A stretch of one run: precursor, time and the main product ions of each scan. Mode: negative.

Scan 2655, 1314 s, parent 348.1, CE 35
207.1 100
208.0 4
278.9 3
290.9 31
304.0 93
305.0 6

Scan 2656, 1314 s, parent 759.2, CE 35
519.1 56
520.1 14
549.1 79
550.2 18
579.1 36
580.1 9
591.2 2
621.1 21
622.2 5
639.0 100
640.1 25
651.0 20
652.0 5
669.1 18
670.2 8
723.1 4
741.1 20
742.2 6

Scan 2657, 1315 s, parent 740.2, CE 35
254.1 4
272.0 3
288.0 4
306.0 100
307.1 7
433.2 6
595.0 2
692.7 3
693.7 2
721.9 2

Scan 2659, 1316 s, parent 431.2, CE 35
143.0 7
148.9 3
161.0 8
178.8 100
179.8 6
223.2 3
224.9 48
225.9 2
347.9 4
385.1 12

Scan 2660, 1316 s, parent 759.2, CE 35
519.2 57
520.1 10
549.1 79
550.2 18
561.1 3
579.1 33
580.2 9
621.1 20
622.1 5
639.1 100
640.1 20
651.1 17
652.2 6
669.0 19
670.1 5
723.1 3
741.0 18
742.1 5

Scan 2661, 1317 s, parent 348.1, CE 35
207.0 98
208.1 4
278.9 3
290.8 28
304.0 100
305.1 6

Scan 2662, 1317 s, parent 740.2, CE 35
254.0 6
272.1 6
288.0 4
306.0 100
307.1 11
433.2 4
578.0 3
692.5 4
693.6 3
716.9 2
722.1 3

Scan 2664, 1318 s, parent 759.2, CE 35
519.1 57
520.2 13
549.1 73
550.1 17
561.2 2
579.1 33
580.1 8
621.1 22
622.2 6
639.0 100
640.0 26
651.0 15
652.2 6
669.1 20
670.2 5
723.1 4
741.1 17
742.0 6

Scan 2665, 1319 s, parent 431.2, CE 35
143.1 7
160.9 8
178.9 100
180.0 4
224.8 52
226.0 2
265.2 3
347.8 5
351.1 3
363.2 4
385.1 16
386.1 3

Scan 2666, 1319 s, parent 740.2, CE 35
254.0 7
272.1 4
288.0 3
306.0 100
307.0 9
433.2 3
468.1 2
693.0 2

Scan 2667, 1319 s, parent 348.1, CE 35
207.0 100
208.1 2
278.8 3
290.9 30
304.0 99
305.0 5

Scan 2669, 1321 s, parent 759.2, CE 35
519.1 62
520.2 12
549.1 79
550.1 19
561.3 3
579.1 36
580.1 9
621.0 23
622.2 6
639.0 100
640.1 26
651.2 14
652.2 6
669.0 22
670.2 5
723.1 5
741.0 18
742.1 5

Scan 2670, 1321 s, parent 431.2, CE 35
143.0 9
160.9 8
179.0 100
180.1 5
207.0 3
224.8 43
226.0 3
303.9 4
347.9 12
351.1 6
363.1 11
385.0 43
386.1 8

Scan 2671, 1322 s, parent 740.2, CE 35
254.0 4
272.1 3
288.1 3
306.0 100
307.1 8
433.1 3
722.0 2

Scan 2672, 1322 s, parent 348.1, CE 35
207.0 100
208.1 5
278.9 3
290.9 31
304.0 98
305.0 5

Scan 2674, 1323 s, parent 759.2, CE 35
519.1 64
520.1 15
549.1 77
550.2 25
561.2 3
579.1 30
580.2 8
621.0 19
622.1 5
639.0 100
640.0 23
651.1 18
652.1 5
669.0 17
670.0 8
723.2 3
741.1 18
742.2 7

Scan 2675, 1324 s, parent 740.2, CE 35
254.1 5
272.1 5
288.1 4
306.0 100
307.1 8

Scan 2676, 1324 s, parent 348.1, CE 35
207.0 93
208.0 4
278.9 4
290.9 26
304.0 100
305.2 5

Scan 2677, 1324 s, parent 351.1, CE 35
101.0 2
112.9 11
175.0 5
208.1 3
209.1 7
231.0 11
249.0 100
250.1 9
267.1 4
291.0 3
292.0 5
292.8 32
294.9 3
305.3 8
306.1 8
333.0 19
334.1 4

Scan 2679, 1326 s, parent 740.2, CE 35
254.1 5
272.1 5
288.0 3
306.0 100
307.1 9
433.1 2
721.8 2

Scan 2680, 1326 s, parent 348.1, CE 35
206.9 95
208.0 5
278.9 2
290.8 27
304.0 100
305.1 7

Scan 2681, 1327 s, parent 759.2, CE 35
519.1 52
520.2 17
549.1 62
550.1 15
579.1 30
580.1 10
621.2 15
622.1 6
638.9 100
640.1 22
651.0 15
652.1 5
669.1 16
670.2 3
711.9 4
713.0 4
741.0 13
742.0 4

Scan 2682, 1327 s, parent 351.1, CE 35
101.0 3
113.0 8
175.0 4
209.1 7
231.0 10
248.9 100
250.0 10
267.1 3
291.1 3
291.9 5
292.9 24
294.9 2
297.1 2
305.2 11
306.1 6
333.0 23
334.1 2

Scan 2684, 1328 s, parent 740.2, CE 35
254.1 3
272.1 5
287.9 4
306.0 100
307.0 8
692.9 2

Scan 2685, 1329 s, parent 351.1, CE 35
101.0 4
112.9 9
175.0 5
209.1 3
231.0 9
249.0 100
250.1 9
267.0 4
291.1 3
291.9 2
292.9 28
294.8 4
305.1 12
306.1 6
307.1 2
333.1 15
334.1 3

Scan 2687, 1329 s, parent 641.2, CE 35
399.2 3
433.0 93
461.1 6
475.1 4
476.0 3
477.2 4
479.2 3
519.0 2
572.9 4
594.1 26
594.8 100
596.1 5
597.2 17
621.0 2
623.8 3

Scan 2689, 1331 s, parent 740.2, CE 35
254.0 4
272.0 4
288.0 3
306.0 100
307.1 9
433.1 2
715.8 2

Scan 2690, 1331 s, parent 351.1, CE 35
101.0 2
113.0 10
175.0 3
209.1 5
231.0 12
232.0 2
249.0 100
250.1 9
267.0 3
291.0 4
292.0 5
292.8 20
295.0 4
305.0 17
306.1 7
333.0 21

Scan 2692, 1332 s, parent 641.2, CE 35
433.1 57
460.9 4
474.9 5
594.7 100
595.9 7
597.1 11
598.2 2
622.4 2

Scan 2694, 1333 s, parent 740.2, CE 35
254.0 5
272.2 3
288.0 2
306.0 100
307.0 10
433.1 3
692.6 4
715.5 2

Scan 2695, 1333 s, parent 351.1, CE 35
100.9 2
112.9 7
175.0 4
208.3 2
209.1 3
231.1 10
249.0 100
250.0 10
267.1 3
291.0 3
292.0 4
292.8 20
305.1 23
306.0 7
333.0 17
334.2 3

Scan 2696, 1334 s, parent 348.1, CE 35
207.0 100
208.1 4
278.9 3
290.9 25
304.0 100
305.1 6

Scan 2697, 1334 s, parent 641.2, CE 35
433.1 84
475.1 12
476.1 3
572.8 4
583.9 3
594.0 16
594.8 100
595.9 6
597.1 14
598.2 3
623.1 3

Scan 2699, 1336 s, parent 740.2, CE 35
254.0 7
271.8 8
287.9 3
306.0 100
307.1 12
433.1 6
692.9 4
693.9 3
721.9 3

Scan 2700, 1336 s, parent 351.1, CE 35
101.0 3
113.0 9
175.0 4
209.0 5
231.0 9
249.0 100
250.1 11
267.0 3
290.9 2
292.0 4
292.8 21
294.9 3
305.1 37
306.0 9
333.0 17
334.1 2

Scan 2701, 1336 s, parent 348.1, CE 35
207.0 100
208.0 4
278.8 3
291.0 26
304.1 100
305.1 6

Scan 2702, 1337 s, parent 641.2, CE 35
271.0 2
377.5 2
433.1 71
475.1 14
572.7 2
582.9 2
593.5 6
594.6 100
595.4 3
596.0 7
597.0 11
598.4 3
622.6 4

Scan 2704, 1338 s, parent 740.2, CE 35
254.0 5
272.1 5
287.9 3
306.0 100
307.0 8
433.1 9
577.9 2
610.9 2
692.8 5
693.9 3
716.8 4

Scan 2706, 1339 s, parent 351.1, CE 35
112.9 10
174.9 4
209.0 12
231.1 12
249.1 98
250.1 12
267.0 6
290.9 6
292.0 8
292.9 48
293.9 4
295.0 11
297.0 3
304.2 3
305.1 100
306.1 19
333.0 24
334.0 4

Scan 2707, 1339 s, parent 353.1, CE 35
178.9 3
191.0 100
192.1 6
249.0 11
294.9 3
306.2 4

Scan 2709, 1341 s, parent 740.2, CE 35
254.1 5
272.1 5
288.1 3
306.0 100
307.1 8
433.1 8
434.1 3
692.8 3
716.0 2
721.8 3

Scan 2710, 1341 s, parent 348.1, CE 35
207.0 96
208.1 3
278.9 3
290.9 29
304.0 100
305.0 6

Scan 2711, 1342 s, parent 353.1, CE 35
178.9 4
191.0 100
191.9 8
249.0 9
306.1 3

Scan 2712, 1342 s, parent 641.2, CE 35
271.1 2
433.1 74
475.0 17
476.0 8
552.7 2
594.1 18
594.7 100
595.9 6
597.1 20
598.1 3

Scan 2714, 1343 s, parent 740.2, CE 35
254.1 5
272.1 4
288.0 2
306.0 100
307.1 10
433.1 7
610.8 3
693.0 7
716.5 2
722.0 3

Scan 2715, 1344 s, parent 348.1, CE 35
207.0 95
208.1 3
278.9 3
290.9 27
304.0 100
305.1 5

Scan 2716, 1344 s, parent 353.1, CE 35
179.0 5
191.0 100
192.0 8
249.0 7
294.9 3
306.1 2

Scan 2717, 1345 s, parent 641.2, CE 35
415.8 3
433.1 85
475.1 24
476.0 5
477.2 2
554.0 4
572.7 3
594.1 38
594.8 100
595.9 14
597.2 17
598.0 7
622.1 3
623.1 2
624.2 3

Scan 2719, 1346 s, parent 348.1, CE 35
207.0 93
208.0 4
278.9 3
291.0 28
304.0 100
305.1 6

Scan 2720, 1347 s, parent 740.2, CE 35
254.1 6
272.1 3
306.0 100
307.0 10
433.1 5
578.1 2
692.7 10
693.8 7
715.7 3
716.7 3
721.9 3

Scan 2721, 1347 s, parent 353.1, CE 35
179.1 5
191.0 100
192.0 7
249.0 11
267.1 2
293.9 3
294.9 5
333.0 2

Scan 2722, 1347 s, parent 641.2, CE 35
271.0 3
433.1 69
475.0 22
476.0 4
553.8 3
593.1 3
594.1 13
594.8 100
596.0 16
597.1 14
598.2 4

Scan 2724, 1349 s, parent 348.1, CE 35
207.0 100
208.1 4
278.8 3
290.8 26
304.0 100
305.0 6

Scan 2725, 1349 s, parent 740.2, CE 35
254.1 5
272.1 5
288.1 4
306.0 100
307.1 9
433.1 7
578.0 2
670.1 2
692.9 10
694.0 5
697.2 2
715.5 3
717.0 3
721.9 2

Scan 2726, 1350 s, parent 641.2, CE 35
271.1 5
433.0 100
462.7 3
475.1 33
476.0 7
504.5 3
505.6 2
555.0 3
594.2 12
594.8 96
595.9 18
597.1 31
598.2 8

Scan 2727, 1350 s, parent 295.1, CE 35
163.1 8
163.9 11
164.8 38
193.1 7
209.1 12
218.1 10
219.0 10
221.0 26
223.2 9
225.9 20
226.8 29
231.1 8
235.0 13
236.3 9
249.0 100
250.0 12
276.9 19
280.6 12

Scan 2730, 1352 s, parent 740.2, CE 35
254.1 5
271.9 7
288.1 4
306.0 100
307.0 11
433.1 5
578.1 3
670.9 2
692.7 21
693.9 11
695.0 3
715.5 7
716.5 9
717.1 5
721.7 4

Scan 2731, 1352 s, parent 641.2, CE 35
270.9 3
433.0 91
474.9 19
476.4 4
594.6 100
595.9 13
597.1 13
598.2 4
624.1 3

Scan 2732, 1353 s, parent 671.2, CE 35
262.2 2
287.0 2
321.0 7
433.1 6
448.9 3
463.1 100
464.0 2
521.9 3
535.8 2
589.4 3
592.9 6
602.9 2
623.4 6
624.6 71
625.5 5
627.0 8

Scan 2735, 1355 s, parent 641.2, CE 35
271.1 4
433.1 60
461.2 3
475.1 20
476.1 3
553.6 2
594.7 100
596.0 12
597.1 15
598.0 3
623.1 2
